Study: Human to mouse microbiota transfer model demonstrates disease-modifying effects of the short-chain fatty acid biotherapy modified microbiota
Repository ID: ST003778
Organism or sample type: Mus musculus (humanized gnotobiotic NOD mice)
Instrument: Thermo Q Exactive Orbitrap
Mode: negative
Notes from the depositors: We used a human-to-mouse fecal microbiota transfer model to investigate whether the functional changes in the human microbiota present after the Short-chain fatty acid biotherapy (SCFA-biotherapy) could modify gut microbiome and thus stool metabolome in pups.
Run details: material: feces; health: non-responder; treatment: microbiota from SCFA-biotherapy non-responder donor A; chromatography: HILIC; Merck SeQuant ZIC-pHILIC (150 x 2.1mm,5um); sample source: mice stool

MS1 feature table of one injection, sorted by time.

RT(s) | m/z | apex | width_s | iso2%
718 | 252.0485 | 3.2e5 | 40 | -
718 | 216.0508 | 2.7e5 | 72 | -
718 | 207.0872 | 2.5e5 | 40 | -
719 | 292.0911 | 1.2e6 | 38 | -
719 | 425.1672 | 1.1e6 | 20 | -
719 | 187.0609 | 8.9e5 | 24 | -
719 | 234.0378 | 5.9e5 | 30 | -
719 | 130.0983 | 4.6e5 | 42 | -
719 | 304.0409 | 2.7e5 | 8 | -
720 | 243.0254 | 5.2e5 | 12 | -
720 | 387.1092 | 4.8e5 | 21 | -
720 | 290.1150 | 4.0e5 | 19 | -
720 | 119.0500 | 3.8e5 | 16 | -
720 | 323.0439 | 2.9e5 | 40 | -
721 | 271.0933 | 7.0e5 | 21 | -
721 | 178.0507 | 6.0e5 | 16 | -
721 | 176.0350 | 5.4e5 | 14 | -
721 | 364.1252 | 4.7e5 | 18 | -
721 | 236.0553 | 3.2e5 | 27 | -
721 | 181.0721 | 3.1e5 | 7 | -
721 | 375.1403 | 3.0e5 | 50 | -
721 | 290.1320 | 2.8e5 | 8 | -
722 | 173.0816 | 2.0e6 | 27 | -
722 | 94.9804 | 1.8e6 | 22 | -
722 | 113.0355 | 4.1e5 | 29 | -
722 | 290.0331 | 4.0e5 | 14 | -
722 | 297.1452 | 3.0e5 | 20 | -
722 | 181.0671 | 2.8e5 | 11 | -
722 | 458.1517 | 2.6e5 | 11 | -
723 | 232.0281 | 5.4e5 | 17 | -
723 | 259.1854 | 3.5e5 | 28 | -
723 | 290.1501 | 3.1e5 | 6 | -
723 | 283.0389 | 1.7e6 | 15 | -
723 | 373.1727 | 4.6e5 | 74 | -
723 | 138.0558 | 3.9e5 | 44 | -
723 | 298.1048 | 3.6e5 | 38 | -
723 | 467.1390 | 3.1e5 | 35 | -
723 | 102.0558 | 2.8e5 | 20 | -
723 | 184.0976 | 2.6e5 | 16 | -
724 | 354.1036 | 8.5e5 | 14 | -
